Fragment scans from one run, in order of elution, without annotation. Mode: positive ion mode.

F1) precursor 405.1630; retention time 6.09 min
347.0512:100 347.1907:71 387.2324:84

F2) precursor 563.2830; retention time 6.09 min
125.0803:55 132.0563:46 196.1378:68 221.0819:51 265.1041:58 269.0928:77 321.2452:93 366.1474:58 367.1453:52 401.2413:100 438.1736:62 458.9480:45 489.1272:54 523.0908:92 523.2286:97 527.2662:80 527.2915:80 530.0681:52 541.7720:54 545.2666:62

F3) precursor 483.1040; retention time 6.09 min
114.0914:15 140.0772:16 141.0737:13 149.0222:20 189.0528:12 193.0542:62 207.0679:35 213.0948:15 237.0794:48 237.0877:29 245.1257:14 252.1095:12 254.0440:14 273.0851:18 277.0638:51 277.0732:100 277.0931:48 282.1233:12 295.1245:14 317.0992:12 335.1155:90 355.2541:30 361.1272:12 397.0266:13 409.3098:34 455.1517:30 465.1654:20 478.3020:31

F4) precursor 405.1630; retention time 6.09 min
100.1214:34 251.1205:45 387.2386:100

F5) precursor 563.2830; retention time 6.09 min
121.1043:40 177.1185:76 180.1067:60 220.1133:62 288.1329:89 289.0379:47 408.2939:44 416.8968:100 436.1744:48 449.2908:69 465.1938:47 473.3440:61 507.3300:43 508.1864:52 518.2598:76 522.3244:45 533.1827:45 542.3315:75 542.3858:51 545.8018:81 546.2791:47

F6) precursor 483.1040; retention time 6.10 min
100.1201:20 114.0888:20 114.0976:37 117.0765:25 140.0752:28 149.0242:24 193.0487:25 193.0544:47 213.0918:28 213.2027:22 215.0419:20 237.0733:22 237.0851:51 251.0914:22 269.2089:41 277.0733:100 324.2011:26 335.1060:55 335.1239:35 395.2622:40 401.1378:20 425.0820:36 425.1904:20 426.0906:46 439.2519:21 443.0902:25 465.1840:24 475.3890:25

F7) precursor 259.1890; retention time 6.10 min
68.0487:7 79.0567:4 83.0898:9 95.0598:37 106.0743:9 118.0671:8 128.9749:3 130.0759:4 135.1055:4 146.1068:4 150.1284:40 159.1039:4 160.1185:4 172.1115:7 173.0330:4 174.0418:4 177.0746:4 177.1406:100 178.1433:7 187.0990:4 189.1502:5 190.1562:4 201.0434:4 202.0824:7 202.0952:5 228.1842:5 244.1968:4 245.1292:7

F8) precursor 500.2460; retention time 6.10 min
99.0387:39 123.1156:42 138.1323:53 143.0778:37 188.1099:64 252.0999:59 270.0949:62 287.1501:39 288.1581:43 294.7009:57 319.1802:58 337.1358:61 361.1107:37 379.7727:64 382.1362:37 393.1756:76 394.2408:45 396.3268:37 401.1548:78 405.9297:50 410.0922:42 413.0845:39 441.1669:46 448.2322:43 457.2946:100 459.1484:37 459.1736:43 482.2475:38

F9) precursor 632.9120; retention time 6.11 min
114.0937:34 118.0661:36 129.0570:37 133.0915:64 194.1505:100 195.8126:45 283.1049:42 285.0149:38 361.0761:42 384.2609:86 393.1478:56 394.2271:55 418.7225:75 464.2039:38 472.9973:63 473.2075:38 495.1680:67 499.7356:44 531.2507:62 535.6177:36 553.1917:36 568.8860:45 580.4431:77 595.0712:63 615.2422:53 616.3336:48 616.4021:42

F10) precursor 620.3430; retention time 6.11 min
104.1076:31 163.0775:44 180.1438:33 207.0736:37 233.1192:48 258.2050:31 272.1609:34 282.0938:30 308.2772:34 316.1269:36 324.7605:47 366.1867:41 375.1212:28 384.2667:37 393.1998:47 407.7812:33 410.3144:31 425.2236:52 479.2102:54 481.1545:33 523.6935:34 530.2546:41 540.3475:39 549.3909:62 563.3176:40 576.1723:43 602.3046:30 612.9551:100

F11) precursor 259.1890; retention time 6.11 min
68.0471:5 68.0518:19 69.0450:4 95.0553:9 95.0610:28 95.0668:8 122.0627:4 136.9304:7 145.0901:4 145.1045:5 149.1081:5 150.1276:54 158.0923:6 163.0998:4 170.1031:12 171.1221:7 175.1321:7 175.1488:4 177.1377:100 177.1454:57 178.1398:18 188.1489:7 203.0871:10 203.1681:4 211.0712:5 216.0959:4 216.1685:4 243.1971:8

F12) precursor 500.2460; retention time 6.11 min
138.0930:59 175.0981:54 197.1078:69 208.0756:63 213.0884:38 221.0920:41 255.1341:56 257.0308:60 279.1780:38 288.1937:47 289.1685:43 341.2504:40 346.1571:84 351.1363:46 354.1185:60 358.0914:40 359.1191:49 362.1693:46 403.9913:56 414.0611:65 436.2399:100 454.2910:78 455.1842:40 457.2365:44 459.2609:49 464.2635:40 483.2692:82 490.9293:60

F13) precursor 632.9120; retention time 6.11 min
82.0294:54 107.0945:61 157.0547:74 175.1451:57 213.1828:43 269.1734:57 300.2230:54 345.1674:46 370.1713:48 397.1703:59 404.1576:64 425.2597:41 463.8440:100 465.1633:48 485.5620:87 488.8642:49 497.2763:54 508.6844:49 528.0381:46 538.9878:56 552.2002:49 568.1706:49 578.2659:61 616.2327:56 623.8080:51

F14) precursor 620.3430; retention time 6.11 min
97.0667:62 132.1023:72 146.1029:45 222.0734:47 228.1904:51 367.2413:80 371.1689:96 376.1266:58 398.9964:49 401.1021:49 409.0073:38 436.3261:70 464.8722:41 492.8788:46 499.1729:41 512.3420:100 513.2914:89 535.2089:53 545.2249:45 553.2682:43 555.8268:51 556.2338:84 571.4380:46 588.4222:45 594.2787:45 602.0997:45 603.3799:87 612.9200:92

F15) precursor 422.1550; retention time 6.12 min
80.0160:5 88.0444:5 98.0270:17 98.0353:6 129.0618:6 131.0552:6 149.0243:100 150.0334:6 170.1183:22 180.1017:8 198.1122:12 198.1281:13 200.0782:5 204.1728:8 206.0430:9 207.0690:66 208.0735:7 213.0925:6 225.1333:6 261.1622:6 299.1417:9 305.0951:7 305.2273:9 332.0287:5 343.1677:5 349.1874:7 381.1922:20 387.1866:6

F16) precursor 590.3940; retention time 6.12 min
86.1013:26 103.0763:36 133.0832:36 133.0890:44 147.1007:100 161.1202:46 191.1284:96 207.0661:29 207.0757:37 235.0187:31 279.2008:45 305.1238:47 339.1746:28 346.1565:26 347.1490:31 399.3033:49 411.1263:31 425.2556:47 442.2060:52 473.2032:31 473.2517:27 512.2401:53 543.3107:49 550.2829:26 562.2722:33 569.4183:48 572.2784:34 576.3814:28

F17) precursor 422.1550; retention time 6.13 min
85.0407:4 109.1005:3 113.0618:4 115.0876:5 149.0238:100 155.0960:10 157.0905:6 170.1188:12 180.1027:6 189.1376:7 196.1419:11 207.0622:22 207.0728:12 207.0814:4 208.0715:6 246.1126:4 257.1429:4 258.1059:4 284.1241:4 285.1201:3 332.9880:4 340.2581:6 362.2778:4 363.2196:6 376.2199:9 377.1914:4 404.2042:4 410.2499:4

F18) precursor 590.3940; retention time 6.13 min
89.0584:64 99.9065:21 103.0805:78 133.0668:22 145.0865:51 147.1043:75 177.1107:39 192.1311:22 199.1061:23 209.1684:37 249.1794:23 361.0648:25 374.0793:21 381.2137:54 391.2381:21 426.9619:40 427.7613:29 457.2430:33 461.6686:42 464.8395:39 495.2118:22 516.2031:40 525.8472:50 542.9028:30 573.0139:48 573.2488:31 573.3068:23 590.4020:100

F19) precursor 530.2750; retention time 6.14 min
245.0442:55 363.1592:78 455.3565:68 455.3748:100 465.1091:87

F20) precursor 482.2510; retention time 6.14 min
83.0874:27 89.0626:26 112.1194:19 133.0917:27 144.0752:39 151.0407:45 166.0867:20 177.1122:20 205.0910:19 217.0630:21 227.1809:27 266.2110:19 271.2428:23 277.2268:20 304.7665:55 324.7592:20 338.7570:43 382.1745:31 439.2323:20 467.2443:22 470.2592:19 482.2559:100

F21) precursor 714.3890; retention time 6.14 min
171.1086:39 203.1120:35 207.0633:35 259.2179:100 349.7094:33 352.1875:53 363.1181:32 374.1259:39 531.5364:56 551.3394:35 569.2154:53 576.1913:64 600.3062:41 603.2751:44 613.9299:39 622.3892:40 625.7286:33 643.2546:33 645.7887:36 666.2831:37 669.2808:52 670.3322:63 672.5473:67 678.6670:36 696.2242:35 698.2866:40 700.4575:36

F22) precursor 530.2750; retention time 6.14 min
177.1192:84 215.7463:74 317.1286:91 455.3464:92 465.1163:91 490.2392:100 501.2689:66 507.4007:68

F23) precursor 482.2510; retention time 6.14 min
89.0623:52 151.0454:100 166.0896:69 166.0994:55 166.1294:64 170.1592:62 196.1704:61 202.0235:75 203.0056:61 219.1335:74 311.1052:84 324.1884:61 329.1647:47 341.2590:71 349.1576:53 353.3053:48 367.1192:78 370.1737:47 381.9158:58 397.2765:65 405.2758:49 464.3253:52

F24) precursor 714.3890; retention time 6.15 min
140.1078:1 151.0395:1 188.1018:1 269.0796:2 328.1180:1 386.2285:1 392.2349:1 409.6534:1 412.1598:2 450.2805:2 463.2614:1 501.1473:1 510.7730:3 515.9899:1 586.6495:1 618.2403:2 634.3278:1 635.9979:1 637.7431:2 643.9667:1 651.2747:1 657.9165:1 664.4907:2 680.3440:1 680.3679:1 697.2751:1 706.0381:3 714.3973:100

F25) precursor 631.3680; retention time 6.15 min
121.0997:2 147.1192:2 201.1766:2 203.1484:2 203.1865:1 205.1628:2 208.1870:1 216.1539:2 261.0912:2 303.2505:2 343.2636:2 395.3126:1 419.3411:2 420.3454:2 425.3428:5 426.3519:2 437.3429:100 438.3474:26 439.3631:1 455.3530:96 456.3507:9 456.3650:24 560.3610:2 595.3603:3 596.3737:1 612.6045:1 613.3719:16 614.3796:5

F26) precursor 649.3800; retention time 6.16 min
141.0165:2 141.0242:1 189.1667:1 329.2587:3 419.3378:2 425.3466:2 437.3431:28 438.3269:1 438.3468:6 455.3543:100 456.3585:25 473.3649:6 473.3887:4 474.3581:1 547.1757:1 613.3677:3 614.3659:1 631.3823:1 649.3817:6

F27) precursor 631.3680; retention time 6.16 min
141.0152:2 166.0897:2 173.1058:2 175.1525:4 203.1786:2 203.1884:3 235.1664:2 253.1745:2 370.1349:2 407.0956:2 419.3288:2 419.3432:3 425.3385:3 425.3577:4 437.3440:100 438.3480:35 455.3531:93 456.3509:13 456.3788:6 467.3519:2 497.3908:2 549.0453:2 595.3649:3 599.0641:4 613.3759:16 613.3981:6 614.3770:14 615.1942:3

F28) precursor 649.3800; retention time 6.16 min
124.0792:3 175.1614:1 217.2102:2 231.1653:2 295.1356:1 391.2043:1 403.2043:2 425.3300:2 425.3551:3 437.3321:8 437.3506:15 438.3342:2 438.3491:6 455.3541:100 456.3558:26 456.3770:6 460.7156:2 473.3628:11 473.3859:3 474.3564:1 474.3708:1 476.0652:2 527.1411:2 531.2242:2 549.4183:3 613.3807:4 631.3620:2 632.4018:2

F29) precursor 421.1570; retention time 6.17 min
113.1219:3 114.0942:4 149.1309:3 157.0847:78 157.0926:16 159.1160:4 169.0868:3 198.1504:4 210.0225:4 210.0979:4 211.1604:5 217.1681:13 220.1815:4 230.1197:3 252.2023:7 267.1167:6 268.2075:4 271.1426:3 276.1340:4 291.1194:3 303.2607:4 305.1031:100 306.1058:9 316.1513:7 339.1555:4 343.1172:4 360.2004:3 363.1107:3

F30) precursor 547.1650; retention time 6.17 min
133.0870:23 133.0956:10 188.0972:9 247.0776:9 253.2035:9 261.1609:10 268.1056:14 276.7234:14 277.2349:8 312.2765:21 319.1363:11 333.2578:12 337.1177:18 351.7567:34 397.1408:15 419.1988:8 420.1660:14 425.0668:10 427.1247:17 437.2856:9 442.2158:12 457.1547:18 469.2859:8 487.1655:20 502.2506:13 517.1812:100 518.1815:8 534.0917:44

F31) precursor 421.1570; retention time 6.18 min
93.0659:6 112.1162:7 133.1037:6 134.1068:6 149.0245:12 157.0812:28 157.0900:44 189.0604:17 205.1693:8 213.1607:4 223.0952:6 225.1414:8 236.1280:5 239.0646:5 257.2247:7 259.1235:5 261.1553:5 267.1153:16 267.1564:6 304.1328:6 305.1027:100 306.0978:19 330.7319:15 342.1205:6 358.1170:9 361.1663:8 379.1347:15 385.2321:5

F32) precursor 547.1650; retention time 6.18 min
89.0696:14 107.0603:34 120.0875:15 177.1129:19 180.1068:15 230.1685:13 247.0852:27 291.8254:18 317.1382:15 319.2304:13 338.2155:23 353.0579:16 367.1158:18 367.1306:14 379.6895:18 393.7209:20 427.1456:100 449.2056:14 457.1300:14 487.1647:14 494.1523:13 495.4488:40 517.1755:32 525.2729:18 525.7051:14 540.5613:20 540.6135:17 547.1676:51

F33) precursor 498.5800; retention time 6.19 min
55.0525:12 99.0809:17 158.0959:13 213.2055:21 279.1994:11 282.1765:17 283.1724:12 305.1542:12 323.2416:11 333.2721:63 335.7474:18 361.2002:12 371.1338:13 377.1476:11 393.3182:13 405.0961:100 405.1099:94 413.0959:17 413.1913:21 416.9904:20 419.3501:29 464.2300:13 465.0667:16 470.2215:13 477.4460:18 482.1669:18 483.2214:13

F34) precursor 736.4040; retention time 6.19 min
181.0944:1 304.8803:1 538.0657:1 631.8683:1 632.9022:1 662.5042:1 678.3372:1 692.2878:1 736.4104:100

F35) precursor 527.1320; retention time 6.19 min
130.0620:8 139.0802:10 149.0191:12 149.0245:32 150.0379:13 156.0742:8 189.0654:15 193.0487:9 204.0747:8 207.0666:19 233.0837:14 251.0916:100 251.1042:14 265.1139:8 295.1211:37 317.1017:14 335.1054:8 341.1582:10 357.2507:16 361.1149:8 391.0885:12 469.0995:9 481.2071:8 487.2555:8 499.2559:9 506.6954:8 507.2440:14 509.2362:10

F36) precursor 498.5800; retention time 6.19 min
104.1108:15 119.0568:14 133.0946:20 202.9111:14 255.1228:16 288.1480:16 297.2871:11 334.2191:11 351.3410:11 352.1813:13 361.3058:14 383.2160:24 389.0769:14 391.3219:20 405.0999:100 406.0912:15 414.1819:14 417.1262:23 420.3275:12 429.3102:12 438.2711:14 453.1848:29 477.9047:21 480.3293:11 481.2423:14 488.3873:13

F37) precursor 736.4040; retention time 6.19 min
133.0874:1 168.1516:1 190.1324:1 299.1857:1 491.9927:1 495.3743:1 519.2757:1 528.2943:1 531.0605:1 531.2444:1 544.1808:1 577.5776:1 589.0474:1 598.3052:1 611.2687:1 629.2131:1 645.3759:1 652.3205:1 665.8158:1 675.2369:1 678.8182:1 691.2924:1 695.1665:1 720.2991:1 724.6901:1 736.4116:100

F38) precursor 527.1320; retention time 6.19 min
116.0694:33 149.0151:53 149.0281:82 207.0730:34 229.0557:60 248.0941:30 251.0879:82 251.0981:100 268.1215:34 276.7302:35 295.1303:61 300.1644:37 314.2245:34 321.0923:92 329.1735:98 333.0720:36 361.2662:30 381.8256:45 384.1187:34 405.1069:42 421.1269:41 428.2852:34 436.1850:50 436.3225:46 463.2260:42 469.1101:41 496.2103:29 510.3442:34

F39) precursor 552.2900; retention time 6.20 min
112.1146:62 155.1100:83 270.0889:75 276.0765:50 321.1037:51 349.0629:47 379.1548:54 387.7377:47 437.2208:54 442.2580:100 472.1849:83 510.1284:50 535.3558:99

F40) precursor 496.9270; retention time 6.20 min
114.0896:28 114.0978:64 128.1090:48 138.1203:49 139.0776:28 141.0237:35 145.1010:41 155.1364:30 185.0938:37 207.0758:59 232.1234:28 240.2211:88 267.1357:43 275.7253:27 281.2056:74 297.2533:30 297.2789:39 324.1444:36 327.1002:31 391.2903:34 437.2450:28 440.2474:66 452.2425:31 456.2062:32 457.2079:29 465.1265:28 480.2231:29 496.9290:100

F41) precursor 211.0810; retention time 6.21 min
91.0520:12 91.0585:21 105.0674:10 105.0736:14 129.0727:15 141.0693:33 142.0830:16 143.0888:13 153.0723:31 154.0759:38 155.0855:30 165.0650:12 165.0804:18 167.0848:21 168.0857:12 168.0953:29 168.1057:12 178.0796:100 179.0791:13 179.0874:25 181.0657:64 182.0741:10 193.1055:23 193.1131:23 195.0873:27 196.0840:14 196.0943:24 196.1199:14

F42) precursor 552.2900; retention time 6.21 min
124.0834:90 270.7178:68 323.2425:96 419.1795:77 433.2398:93 511.1603:100 518.1403:96 519.2739:61 544.3008:97

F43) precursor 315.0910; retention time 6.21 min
79.0545:34 81.0372:38 91.0512:35 93.0372:52 95.0880:39 111.0452:42 111.0801:54 115.0585:39 123.0872:89 130.0696:38 138.0697:38 149.0994:100 151.0365:37 151.1521:39 157.1077:83 166.0846:45 173.0578:39 183.1190:35 183.1282:41 184.0724:46 193.0628:42 270.1901:56 273.1359:38 285.0766:35 287.1033:75 297.2335:63 298.2110:76 298.2422:68

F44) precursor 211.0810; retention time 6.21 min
91.0555:20 103.0592:9 115.0515:9 115.0575:28 128.0619:13 129.0684:10 141.0614:9 141.0705:24 142.0758:22 152.0615:11 152.0679:8 153.0767:23 155.0866:28 155.0946:9 165.0693:14 166.0303:8 167.0830:14 167.0925:22 168.0934:27 178.0794:100 179.0877:12 181.0631:45 181.0739:16 182.0748:9 192.0903:9 193.1007:36 194.1103:13 196.0919:30

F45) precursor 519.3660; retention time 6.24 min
126.0388:21 129.0531:26 153.0926:39 170.9977:26 175.1493:31 191.1394:22 208.0350:100 213.0517:33 265.1048:30 270.2024:34 309.1318:22 333.1751:32 339.2651:27 356.1896:26 362.8328:34 372.1574:22 372.2460:29 374.2046:26 407.1022:21 419.2318:21 437.1418:26 440.3727:27 444.1485:26 469.2253:33 476.2249:26 481.0859:57 498.7272:32 510.7667:25

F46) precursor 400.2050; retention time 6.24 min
107.0506:46 109.0672:12 123.0810:63 123.0871:60 127.0765:72 135.0461:16 137.0381:17 149.0563:15 151.0835:24 153.0548:12 153.0610:14 166.1217:16 167.0720:53 179.1051:100 179.1137:67 184.1410:12 217.1535:13 218.0615:14 221.0981:22 235.1322:14 273.1454:25 297.1399:17 301.1454:15 315.1614:31 355.1821:21 358.9950:13 359.1244:11 360.9848:13

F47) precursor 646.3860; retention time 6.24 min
89.0612:24 89.0667:16 99.0420:12 99.0477:51 117.0560:11 133.0878:100 161.0779:11 174.0503:11 177.1134:20 187.1290:13 188.1011:11 275.1953:10 303.1808:52 304.1915:11 347.2092:13 348.2293:11 387.2248:12 391.2339:18 411.0545:16 424.2505:14 453.6896:14 471.0662:18 554.8925:13 629.3812:30 629.4058:28 637.4003:12 637.4598:13 646.3911:14

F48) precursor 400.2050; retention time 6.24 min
107.0466:43 107.0578:23 121.0663:25 123.0776:27 123.0838:83 124.0846:17 127.0730:28 127.0808:32 153.0586:23 167.0682:42 167.0816:34 179.0762:19 179.1064:100 179.1199:29 180.1175:48 187.0764:22 191.0747:35 217.1230:25 256.0752:18 263.0801:17 273.1579:25 315.1515:20 315.1655:30 333.1976:15 347.1815:27 359.1834:24 371.3565:15 400.2021:15

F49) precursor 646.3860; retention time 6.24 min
89.0653:37 99.0438:45 100.0527:39 120.0877:30 133.0824:42 133.0895:75 143.1056:31 149.0656:35 153.0944:73 177.1090:81 215.1348:32 231.1332:30 231.1608:26 241.1087:57 245.1842:34 275.1886:59 299.1291:33 303.1845:38 435.2617:62 436.2648:37 461.2688:32 467.1895:54 471.3520:49 589.3796:78 611.3630:29 629.2182:37 629.3718:100 630.2607:35

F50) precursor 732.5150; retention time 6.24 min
209.1413:4 213.0900:1 244.0662:1 272.0735:1 286.0964:3 317.0348:2 346.2381:2 360.2614:1 399.9655:1 411.1394:2 417.1266:1 441.1094:2 461.1546:1 469.9100:2 477.1198:1 512.7055:1 576.1463:1 591.9881:3 608.9942:2 612.2401:2 619.4517:2 643.2203:2 668.6725:2 670.3790:3 688.2673:2 689.1503:2 712.3467:1 732.5222:100

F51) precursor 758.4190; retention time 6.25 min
238.9640:2 287.0935:2 295.2369:3 301.1329:2 348.1349:2 436.3241:2 492.1280:2 500.9805:2 556.8052:4 585.3660:2 610.1260:4 614.9107:2 618.1503:2 632.6162:2 650.2347:2 666.5042:3 666.8770:7 676.2900:4 704.2011:2 708.1644:2 717.0912:2 738.2664:2 740.3882:3 756.7152:2 758.4230:100

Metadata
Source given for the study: cover crops
Preparation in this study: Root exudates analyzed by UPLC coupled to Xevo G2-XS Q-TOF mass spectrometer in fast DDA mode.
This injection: material: root exudate
Title: CoverCrop RootExudates LCMS/MS DDA
MassIVE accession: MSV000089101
